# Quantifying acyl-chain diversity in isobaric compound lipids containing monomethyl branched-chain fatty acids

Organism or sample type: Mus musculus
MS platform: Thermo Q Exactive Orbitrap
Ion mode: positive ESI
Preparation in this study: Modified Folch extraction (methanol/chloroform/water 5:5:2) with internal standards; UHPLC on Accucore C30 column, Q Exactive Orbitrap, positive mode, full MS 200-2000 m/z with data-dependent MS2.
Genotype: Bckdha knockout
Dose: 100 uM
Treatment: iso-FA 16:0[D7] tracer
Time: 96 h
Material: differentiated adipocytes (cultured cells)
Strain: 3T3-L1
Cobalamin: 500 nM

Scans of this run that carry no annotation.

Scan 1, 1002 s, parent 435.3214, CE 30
215.3250   1.00
203.5805   0.98
187.5022   0.91
165.8700   0.91
118.3465   0.90
105.7220   0.94
92.4422   0.92
89.6870   0.98
76.7858   0.80
58.5488   0.73

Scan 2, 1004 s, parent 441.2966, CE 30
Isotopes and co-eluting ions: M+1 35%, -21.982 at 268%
441.2931   1.00
376.2908   0.16
261.3026   0.15
92.0137   0.31
92.0077   0.38

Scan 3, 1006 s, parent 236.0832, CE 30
236.0832   1.00
208.8669   0.06
143.9913   0.06
103.1264   0.06

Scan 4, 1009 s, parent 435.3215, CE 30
377.8180   0.97
277.8182   1.00
97.0209   0.88
92.0102   0.91
68.0630   0.91

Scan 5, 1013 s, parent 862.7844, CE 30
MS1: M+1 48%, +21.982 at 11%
797.6547   0.85
479.1211   1.00
287.2900   0.80
197.9732   0.71
118.0090   0.71
67.0085   0.64

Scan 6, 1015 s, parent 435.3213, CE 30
360.5476   0.98
335.8051   0.98
272.1583   0.90
162.5308   1.00
137.7197   0.82
137.3127   0.82
102.8928   0.81
68.7630   0.85
68.4260   0.90

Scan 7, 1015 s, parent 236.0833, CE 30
236.0832   1.00
144.0652   0.08
109.0351   0.07
92.0077   0.07

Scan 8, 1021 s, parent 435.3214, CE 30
391.7234   0.91
347.2020   1.00
259.1125   0.93
162.0589   0.82
104.0880   0.69
79.9143   0.69
78.0319   0.67
72.8922   0.74
62.9680   0.68

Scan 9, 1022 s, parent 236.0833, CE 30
236.0826   1.00
195.9310   0.07
178.1606   0.07
92.0099   0.09
88.9080   0.08

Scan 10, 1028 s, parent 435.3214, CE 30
382.0325   0.96
201.0885   1.00
189.8593   0.95
130.9347   0.95
92.0090   0.96
90.8886   0.85
86.0989   0.79
73.8743   0.92

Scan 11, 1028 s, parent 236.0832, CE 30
236.0832   1.00
224.9471   0.07
211.1353   0.06
208.7812   0.07
92.0082   0.07
52.9095   0.05
51.9645   0.05

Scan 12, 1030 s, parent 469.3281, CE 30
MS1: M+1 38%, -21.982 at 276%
469.3236   1.00
412.6428   0.18
151.1691   0.13
135.2489   0.13
106.0066   0.12
91.2675   0.12
84.3583   0.11
61.6124   0.12
60.4253   0.10
57.1211   0.11

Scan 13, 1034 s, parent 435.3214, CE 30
416.8275   1.00
309.7881   0.80
281.9529   0.89
206.9477   0.74
132.1322   0.78
96.9221   0.74

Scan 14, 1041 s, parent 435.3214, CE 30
358.4079   0.34
145.8525   0.28
117.9329   0.29
98.9839   1.00
92.0128   0.27
90.8991   0.26
71.0851   0.34
57.0699   0.29

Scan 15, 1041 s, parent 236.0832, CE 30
236.0832   1.00
232.3048   0.05
168.6702   0.05
127.9018   0.05
96.6425   0.05
74.9997   0.05
54.1645   0.05

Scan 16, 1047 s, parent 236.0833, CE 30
236.0833   1.00
104.0479   0.06
59.0144   0.06

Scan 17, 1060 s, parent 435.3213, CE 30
188.2639   0.90
185.1148   0.85
144.5910   1.00
95.4470   0.76
93.2345   0.90
92.0096   0.82
77.6002   0.94
70.8445   0.91
53.2843   0.63

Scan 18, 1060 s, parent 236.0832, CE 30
236.0835   1.00
225.0107   0.06
183.9640   0.07
97.1186   0.07
92.0072   0.07

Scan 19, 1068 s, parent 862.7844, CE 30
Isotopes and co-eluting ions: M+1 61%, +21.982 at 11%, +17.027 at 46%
514.6511   1.00
358.5505   0.92
298.6811   0.90
216.4388   0.85
103.2051   0.74
83.1500   0.75
73.5380   0.80
64.0731   0.66
60.3758   0.64

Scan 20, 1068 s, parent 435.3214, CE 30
428.4041   1.00
395.7461   0.77
329.1563   0.80
92.0087   0.68
88.9074   0.76

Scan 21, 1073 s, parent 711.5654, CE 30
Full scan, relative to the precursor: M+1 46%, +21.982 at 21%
693.0687   0.04
431.3911   0.03
250.2202   0.03
184.0729   1.00
161.8039   0.03
86.0962   0.05

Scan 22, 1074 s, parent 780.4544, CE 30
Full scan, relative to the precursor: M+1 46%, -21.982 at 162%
780.4507   0.60
575.4266   0.26
461.2065   0.28
299.1922   0.31
299.1602   0.25
255.2310   0.99
227.2002   1.00
184.0739   0.43
167.9796   0.67
92.0109   0.26

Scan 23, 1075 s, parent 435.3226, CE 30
435.3217   1.00
359.3789   0.09
247.2039   0.09
233.1896   0.09
219.1746   0.15
218.7491   0.10
194.0258   0.09
136.0243   0.09
92.0101   0.11
57.0701   0.22

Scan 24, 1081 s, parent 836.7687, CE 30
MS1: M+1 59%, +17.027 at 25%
681.5184   0.28
648.4501   0.31
247.9709   0.28
125.8806   0.27
92.0082   1.00
89.0480   0.28
77.8866   0.25
62.0289   0.23

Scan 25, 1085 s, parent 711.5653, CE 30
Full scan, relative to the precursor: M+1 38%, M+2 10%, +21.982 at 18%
184.0728   1.00
140.9972   0.03
92.0110   0.03
86.0962   0.06
79.9206   0.03

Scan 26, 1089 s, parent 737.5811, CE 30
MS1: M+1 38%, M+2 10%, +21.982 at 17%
536.4990   0.02
184.0729   1.00
125.0001   0.03
92.0113   0.03
86.0963   0.07

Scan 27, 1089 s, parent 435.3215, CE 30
290.3021   0.93
136.1007   0.86
101.9362   0.82
92.0112   1.00

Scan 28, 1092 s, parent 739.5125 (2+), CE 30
1414.4242   0.04
680.4380   0.07
570.4542   0.03
438.6029   0.04
186.0778   0.10
185.0769   0.27
184.0732   1.00
162.9560   0.07
146.9822   0.09
124.9992   0.04

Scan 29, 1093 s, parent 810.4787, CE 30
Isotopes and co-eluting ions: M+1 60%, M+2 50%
752.5129   0.21
646.3678   0.19
582.7465   0.19
569.4460   0.47
547.4665   0.37
537.4835   0.21
164.9938   0.19
146.9808   1.00
92.0093   0.22
86.0962   0.37

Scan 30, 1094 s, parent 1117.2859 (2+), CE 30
1134.7430   0.08
753.5137   0.37
752.5190   0.76
694.4483   0.19
693.4453   0.72
570.4528   0.34
569.4552   1.00
548.4738   0.13
547.4746   0.35
439.2213   0.09

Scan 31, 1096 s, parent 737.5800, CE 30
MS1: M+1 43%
184.0729   1.00
124.9995   0.03
86.0962   0.06

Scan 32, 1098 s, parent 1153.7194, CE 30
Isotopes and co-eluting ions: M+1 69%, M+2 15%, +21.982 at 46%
1093.8528   0.04
1025.8134   0.05
520.5065   0.13
410.9586   0.04
282.2789   0.09
274.0907   0.05
264.2673   1.00
252.2690   0.10
146.9816   0.04
92.0092   0.15

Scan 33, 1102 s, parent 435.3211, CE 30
315.3037   0.96
185.8696   0.97
145.8441   0.85
92.0074   1.00

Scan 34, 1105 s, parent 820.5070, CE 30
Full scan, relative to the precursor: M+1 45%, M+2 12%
756.0105   0.20
569.4510   0.77
547.4655   0.19
404.7439   0.21
250.8447   0.17
146.9813   1.00
92.0114   0.23
86.0963   0.44
61.9520   0.15

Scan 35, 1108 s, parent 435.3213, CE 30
309.8261   1.00
234.5721   0.98
231.0253   0.84
118.2500   0.71
78.7708   0.85
64.8729   0.70
60.2676   0.73
53.7739   0.61
52.5878   0.70

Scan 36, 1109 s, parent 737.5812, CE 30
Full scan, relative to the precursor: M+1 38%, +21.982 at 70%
272.8410   0.03
184.0728   1.00
151.1252   0.04
92.0086   0.07
86.0964   0.04
61.9650   0.03

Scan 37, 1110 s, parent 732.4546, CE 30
732.4590   0.17
478.2278   0.06
435.1885   0.06
413.2039   0.10
299.1949   0.06
186.0777   0.08
185.0769   0.27
184.0735   1.00
167.9796   0.13
86.0962   0.06

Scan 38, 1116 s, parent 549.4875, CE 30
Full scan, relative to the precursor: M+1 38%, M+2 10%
549.4827   1.00
109.1010   0.52
102.1277   0.88
95.0853   0.80
83.0855   0.82
81.0697   0.83
71.0855   0.77
69.0697   0.57
67.0540   0.50
57.0699   0.50

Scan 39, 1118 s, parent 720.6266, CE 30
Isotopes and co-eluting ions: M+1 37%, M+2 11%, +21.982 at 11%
186.0775   0.05
185.0761   0.09
184.0729   1.00
124.9997   0.03
92.0120   0.03
86.0963   0.06

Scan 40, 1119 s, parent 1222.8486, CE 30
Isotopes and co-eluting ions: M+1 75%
1187.8947   0.26
1169.5079   0.25
813.9436   0.23
737.9849   0.27
262.1548   0.20
246.2922   0.21
150.1990   0.21
92.0096   1.00

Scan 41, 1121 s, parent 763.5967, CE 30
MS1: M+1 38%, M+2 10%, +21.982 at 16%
743.1082   0.03
627.3688   0.03
621.5223   0.03
376.7515   0.03
209.1995   0.03
184.0729   1.00
141.8212   0.03
124.9996   0.03
86.0963   0.05

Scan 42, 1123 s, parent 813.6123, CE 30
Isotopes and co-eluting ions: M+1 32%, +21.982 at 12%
373.8377   0.03
184.1877   0.03
184.0728   1.00
175.1773   0.03
144.0459   0.03
103.9794   0.02
92.0108   0.04
86.0962   0.09
60.0808   0.02
59.9560   0.02

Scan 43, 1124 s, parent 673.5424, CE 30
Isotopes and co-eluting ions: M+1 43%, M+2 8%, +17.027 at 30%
612.6112   0.04
483.2342   0.04
215.8283   0.04
182.2277   0.03
92.0099   0.06
88.1119   1.00

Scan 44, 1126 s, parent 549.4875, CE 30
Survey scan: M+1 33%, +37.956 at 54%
549.4827   0.88
121.1012   0.42
102.1277   0.61
95.0853   0.88
92.0109   1.00
83.0853   0.76
81.0697   0.85
71.0855   0.69
69.0698   0.39
57.0699   0.76

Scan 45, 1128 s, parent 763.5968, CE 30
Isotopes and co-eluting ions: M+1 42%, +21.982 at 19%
184.0728   1.00
92.0121   0.04
86.0961   0.08
60.0807   0.02

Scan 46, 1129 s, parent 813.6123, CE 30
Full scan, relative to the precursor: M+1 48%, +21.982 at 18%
184.0729   1.00
124.9995   0.03
86.0962   0.08

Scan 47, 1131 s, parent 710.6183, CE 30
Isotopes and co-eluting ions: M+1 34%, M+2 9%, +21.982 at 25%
184.0733   1.00
125.0004   0.03
92.0091   0.04
86.0963   0.07
60.0812   0.03

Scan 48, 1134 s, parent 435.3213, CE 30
356.1298   0.97
341.7259   1.00
278.8986   0.89
231.9738   0.90
187.1716   0.92
123.9050   0.88
105.0117   0.88
73.9783   0.77

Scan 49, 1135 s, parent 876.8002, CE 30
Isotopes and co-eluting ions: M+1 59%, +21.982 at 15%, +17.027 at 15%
778.0840   0.32
620.7289   0.30
495.1383   0.32
466.5067   0.30
433.2755   0.31
95.0854   0.28
92.0092   1.00

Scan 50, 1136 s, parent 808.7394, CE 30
283.2623   0.03
227.2007   0.03
186.0771   0.07
185.0766   0.19
184.0728   1.00
124.9997   0.03
92.0117   0.03
86.0962   0.08

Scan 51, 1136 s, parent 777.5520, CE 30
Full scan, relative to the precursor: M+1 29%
718.4681   0.18
184.0741   0.65
184.0578   0.15
162.9550   1.00
92.0129   0.33
92.0070   0.29
86.0963   0.57

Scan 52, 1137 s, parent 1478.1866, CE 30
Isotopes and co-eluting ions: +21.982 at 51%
739.5999   0.05
184.0728   1.00
124.9996   0.03

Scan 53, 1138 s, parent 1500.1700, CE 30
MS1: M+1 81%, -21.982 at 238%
1393.4645   0.10
1137.8857   0.11
761.5740   1.00
733.2552   0.11
702.5026   0.78
695.5763   0.12
578.5110   0.95
556.5242   0.33
184.0730   0.11
146.9814   0.90

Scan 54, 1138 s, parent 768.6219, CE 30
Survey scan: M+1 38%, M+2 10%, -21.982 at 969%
585.5527   0.36
544.3201   0.12
185.0755   0.13
184.0731   1.00
174.0755   0.12
146.9816   0.74
142.1509   0.10
92.0082   0.35
86.0963   0.30
57.0472   0.10

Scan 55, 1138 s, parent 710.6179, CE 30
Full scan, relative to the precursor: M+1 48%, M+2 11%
184.0729   1.00
124.9997   0.03
86.0963   0.06

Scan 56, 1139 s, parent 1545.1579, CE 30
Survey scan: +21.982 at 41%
972.3835   0.02
806.5505   0.02
739.6034   0.02
709.2408   0.02
414.8455   0.02
194.1436   0.02
184.0728   1.00
124.9998   0.03

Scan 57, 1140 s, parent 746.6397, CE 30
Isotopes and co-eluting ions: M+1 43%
184.0729   1.00
124.9997   0.02
86.0963   0.06

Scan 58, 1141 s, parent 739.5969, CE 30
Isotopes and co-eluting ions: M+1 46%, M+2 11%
184.0729   1.00
124.9996   0.02
86.0963   0.06

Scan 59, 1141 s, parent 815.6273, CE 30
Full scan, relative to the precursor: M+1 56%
184.0728   1.00
124.9997   0.03
92.0112   0.04
86.0961   0.10

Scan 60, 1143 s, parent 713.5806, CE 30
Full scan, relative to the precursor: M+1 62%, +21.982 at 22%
203.0145   0.06
184.0735   1.00
144.1107   0.06
138.9131   0.06
92.0135   0.10
92.0073   0.09
51.0500   0.05
50.0653   0.05

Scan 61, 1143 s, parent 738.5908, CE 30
184.0732   1.00
124.9997   0.02
86.0966   0.05

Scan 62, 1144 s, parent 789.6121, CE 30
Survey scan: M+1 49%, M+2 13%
184.0729   1.00
124.9997   0.03
86.0963   0.07

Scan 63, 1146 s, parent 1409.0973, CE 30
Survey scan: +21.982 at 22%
185.0761   0.05
184.0727   1.00
124.9998   0.05

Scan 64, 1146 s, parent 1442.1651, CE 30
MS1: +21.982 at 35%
739.5947   0.03
666.4767   0.04
542.4876   0.03
184.0732   1.00
184.0491   0.02
124.9999   0.06

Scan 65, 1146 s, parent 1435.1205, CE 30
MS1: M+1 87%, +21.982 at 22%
732.5547   0.03
184.0729   1.00
124.9998   0.05

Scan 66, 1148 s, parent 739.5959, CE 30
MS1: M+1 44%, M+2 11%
184.0729   1.00
124.9996   0.02
86.0963   0.06

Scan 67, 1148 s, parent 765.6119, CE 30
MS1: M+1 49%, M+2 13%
185.0767   0.02
184.0729   1.00
124.9997   0.03
86.0963   0.08

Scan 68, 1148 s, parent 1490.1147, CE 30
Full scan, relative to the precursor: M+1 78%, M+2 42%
758.5743   0.03
732.5524   0.02
184.0729   1.00
124.9996   0.05

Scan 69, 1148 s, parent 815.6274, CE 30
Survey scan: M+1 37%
656.5927   0.02
184.0728   1.00
124.9997   0.02
92.0116   0.04
86.0962   0.07

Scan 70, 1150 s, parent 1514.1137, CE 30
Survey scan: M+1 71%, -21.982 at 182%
782.5533   0.03
732.5468   0.02
184.0728   1.00
124.9997   0.05

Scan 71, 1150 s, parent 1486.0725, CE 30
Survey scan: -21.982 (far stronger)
1278.7191   0.07
754.5349   0.49
695.4587   0.38
571.4702   0.63
549.4829   0.19
542.4883   0.08
198.0892   0.11
184.0732   1.00
146.9817   0.72
124.9992   0.08

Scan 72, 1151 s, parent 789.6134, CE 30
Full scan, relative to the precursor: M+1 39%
519.8201   0.03
450.5133   0.02
229.0795   0.02
184.0729   1.00
156.8802   0.02
124.9997   0.03
92.0091   0.09
86.0962   0.08

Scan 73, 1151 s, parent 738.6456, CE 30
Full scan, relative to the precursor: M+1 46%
184.0729   1.00
125.0001   0.03
86.0963   0.07

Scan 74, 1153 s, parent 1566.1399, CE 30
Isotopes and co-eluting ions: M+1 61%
1433.0974   0.03
1324.2427   0.04
881.6013   0.03
637.6907   0.03
628.7413   0.03
539.2174   0.03
490.9835   0.03
185.0755   0.03
184.0726   1.00
124.9991   0.05

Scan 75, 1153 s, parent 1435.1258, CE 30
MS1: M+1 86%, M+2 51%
698.9198   0.02
473.9368   0.02
184.0732   1.00
124.9999   0.06

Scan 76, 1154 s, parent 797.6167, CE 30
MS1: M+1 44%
732.1167   0.03
220.2126   0.02
184.0728   1.00
124.9991   0.03
92.0122   0.05
86.0962   0.11
68.0201   0.02
62.9040   0.02
60.0808   0.03

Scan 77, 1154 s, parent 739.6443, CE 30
184.0729   1.00
124.9995   0.02
86.0963   0.06

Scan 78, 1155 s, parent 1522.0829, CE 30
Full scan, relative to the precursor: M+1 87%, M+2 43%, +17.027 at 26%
977.6772   0.04
655.0146   0.02
300.2014   0.03
184.0728   1.00
125.6176   0.03
124.9997   0.08

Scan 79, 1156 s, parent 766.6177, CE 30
625.5057   0.05
185.0766   0.08
184.0729   1.00
124.9998   0.03
86.0963   0.07

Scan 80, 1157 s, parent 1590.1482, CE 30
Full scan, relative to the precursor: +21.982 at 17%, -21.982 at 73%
869.0524   0.07
713.3337   0.06
510.7213   0.05
455.0043   0.05
270.5139   0.05
211.8063   0.04
211.1790   0.04
210.1422   0.04
184.0729   1.00
179.2367   0.03

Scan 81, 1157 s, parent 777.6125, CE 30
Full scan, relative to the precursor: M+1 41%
445.0696   0.04
339.7354   0.05
186.9848   0.04
184.0732   1.00
153.0426   0.05
115.9641   0.04
92.0100   0.15
86.0963   0.11

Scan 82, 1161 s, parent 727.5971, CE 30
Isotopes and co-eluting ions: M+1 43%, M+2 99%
184.0729   1.00
124.9997   0.02
86.0963   0.06

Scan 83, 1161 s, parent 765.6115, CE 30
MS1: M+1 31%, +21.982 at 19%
624.5071   0.03
184.0729   1.00
102.1276   0.03
92.0121   0.03
86.0963   0.07

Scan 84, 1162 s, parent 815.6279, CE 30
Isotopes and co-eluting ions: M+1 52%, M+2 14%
184.0728   1.00
124.9996   0.04
92.0107   0.03
86.0962   0.08

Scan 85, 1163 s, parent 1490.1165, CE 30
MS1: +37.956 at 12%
1454.7894   0.03
1163.9584   0.03
882.3503   0.03
577.3812   0.03
185.0765   0.06
184.0727   1.00
160.0691   0.03
124.9996   0.06
109.0702   0.03

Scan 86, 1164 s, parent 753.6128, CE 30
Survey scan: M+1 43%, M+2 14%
184.0729   1.00
124.9996   0.02
86.0962   0.06

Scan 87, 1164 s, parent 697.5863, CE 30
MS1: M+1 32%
556.5281   0.16
399.2112   0.03
304.1420   0.03
215.2652   0.03
184.0731   1.00
175.1537   0.03
124.9999   0.03
92.0086   0.09
86.0964   0.08
57.0701   0.03

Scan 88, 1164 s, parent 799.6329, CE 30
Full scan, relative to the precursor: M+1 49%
524.8999   0.05
346.3407   0.04
321.9286   0.05
188.9718   0.04
184.0730   1.00
96.8860   0.04
92.0099   0.06
86.0960   0.09
64.9235   0.04
60.0810   0.03

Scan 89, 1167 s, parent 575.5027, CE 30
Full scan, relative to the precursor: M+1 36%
575.4979   0.70
135.1162   0.53
109.1010   0.53
97.1011   0.52
95.0854   1.00
93.0699   0.50
81.0696   0.87
69.0696   0.65
67.0541   0.68
55.0544   0.53

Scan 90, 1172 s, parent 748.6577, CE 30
185.0762   0.04
184.0729   1.00
124.9996   0.03
86.0962   0.06

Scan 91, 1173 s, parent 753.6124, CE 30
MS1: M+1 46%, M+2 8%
184.0729   1.00
124.9996   0.03
86.0963   0.07

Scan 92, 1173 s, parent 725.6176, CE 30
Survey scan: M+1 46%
184.0729   1.00
124.9996   0.02
86.0963   0.05

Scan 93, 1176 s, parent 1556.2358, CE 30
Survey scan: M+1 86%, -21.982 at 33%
808.5889   0.04
429.5038   0.02
290.5027   0.02
184.0724   1.00
124.9985   0.03

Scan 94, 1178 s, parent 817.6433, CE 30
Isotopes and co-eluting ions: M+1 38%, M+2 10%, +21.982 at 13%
447.5315   0.02
435.4469   0.02
421.1792   0.02
184.0735   1.00
124.9998   0.02
102.1281   0.04
92.0129   0.04
92.0070   0.04
86.0963   0.07

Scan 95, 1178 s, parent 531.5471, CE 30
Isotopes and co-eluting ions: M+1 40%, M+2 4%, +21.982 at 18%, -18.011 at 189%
513.5335   0.02
289.3216   0.12
271.3110   1.00
259.3121   0.10
242.2463   0.02
92.0092   0.03
82.0650   0.03

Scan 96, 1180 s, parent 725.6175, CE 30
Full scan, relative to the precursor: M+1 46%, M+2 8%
184.0734   1.00
124.9992   0.03
92.0136   0.02
92.0071   0.04
86.0962   0.06

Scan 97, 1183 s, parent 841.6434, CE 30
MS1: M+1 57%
786.2424   0.02
529.2253   0.02
184.0728   1.00
124.9999   0.03
86.0965   0.08

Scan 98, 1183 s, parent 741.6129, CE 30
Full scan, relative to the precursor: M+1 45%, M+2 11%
184.0729   1.00
124.9997   0.03
86.0963   0.06

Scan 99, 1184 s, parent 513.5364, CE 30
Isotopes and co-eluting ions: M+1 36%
289.3224   0.14
271.3121   1.00
259.3120   0.12
82.0648   0.02

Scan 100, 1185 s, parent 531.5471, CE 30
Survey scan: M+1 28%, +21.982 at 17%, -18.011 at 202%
504.9893   0.03
421.0934   0.03
410.8495   0.03
290.9972   0.02
289.3213   0.12
271.3109   1.00
259.3126   0.11
105.0001   0.03
92.0114   0.07
67.0540   0.02

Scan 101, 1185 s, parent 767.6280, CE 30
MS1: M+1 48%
184.0729   1.00
124.9996   0.03
86.0962   0.08

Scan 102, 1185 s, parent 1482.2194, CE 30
741.6104   0.06
184.0729   1.00
124.9996   0.04

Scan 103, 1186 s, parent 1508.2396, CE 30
185.0762   0.07
184.0728   1.00
124.9998   0.04

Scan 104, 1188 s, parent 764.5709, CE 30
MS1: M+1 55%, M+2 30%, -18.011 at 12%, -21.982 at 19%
146.9814   0.06
102.1276   1.00
60.0808   0.04

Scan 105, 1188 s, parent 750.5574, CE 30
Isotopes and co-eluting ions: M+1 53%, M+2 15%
88.1118   1.00

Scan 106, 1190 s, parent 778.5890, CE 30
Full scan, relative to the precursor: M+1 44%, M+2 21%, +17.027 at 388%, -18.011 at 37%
184.0728   0.03
116.1431   1.00
74.0963   0.04
72.0806   0.02

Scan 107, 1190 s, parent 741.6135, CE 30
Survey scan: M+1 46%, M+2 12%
184.0729   1.00
124.9996   0.03
86.0963   0.06

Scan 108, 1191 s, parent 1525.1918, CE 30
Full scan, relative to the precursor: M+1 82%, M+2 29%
741.6184   0.03
184.0732   1.00
124.9999   0.04

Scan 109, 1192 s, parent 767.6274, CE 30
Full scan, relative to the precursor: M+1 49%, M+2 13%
184.0729   1.00
124.9996   0.03
86.0963   0.06

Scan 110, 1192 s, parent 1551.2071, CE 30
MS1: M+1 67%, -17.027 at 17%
1538.4337   0.02
784.5882   0.02
767.6258   0.04
748.8433   0.02
184.0725   1.00
124.9990   0.03

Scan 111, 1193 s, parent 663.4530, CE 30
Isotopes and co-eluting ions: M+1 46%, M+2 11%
607.3886   0.10
551.3296   0.40
495.2668   1.00
439.2026   0.55
383.1391   0.20
327.0767   0.05
57.0700   0.10
55.0298   0.04

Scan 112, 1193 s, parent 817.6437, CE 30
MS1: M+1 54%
184.0729   1.00
124.9997   0.03
86.0963   0.07

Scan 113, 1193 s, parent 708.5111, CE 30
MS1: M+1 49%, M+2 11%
663.4527   0.10
607.3909   0.36
551.3261   0.57
495.2643   1.00
439.2007   0.34
383.1397   0.10
92.0088   0.04
57.0700   0.04
55.0298   0.04

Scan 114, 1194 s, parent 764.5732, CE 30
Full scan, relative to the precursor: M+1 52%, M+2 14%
102.1276   1.00
60.0809   0.04

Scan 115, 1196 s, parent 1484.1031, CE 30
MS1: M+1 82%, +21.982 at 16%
760.5826   0.02
734.5632   0.03
184.0728   1.00
124.9998   0.05

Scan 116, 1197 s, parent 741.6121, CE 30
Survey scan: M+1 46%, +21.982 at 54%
184.0729   1.00
124.9996   0.02
86.0963   0.07

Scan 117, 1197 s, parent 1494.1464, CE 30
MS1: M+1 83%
760.5817   0.03
734.5665   0.03
184.0729   1.00
124.9995   0.05

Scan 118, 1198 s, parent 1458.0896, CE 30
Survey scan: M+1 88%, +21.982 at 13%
734.5685   0.07
184.0728   1.00
124.9996   0.04
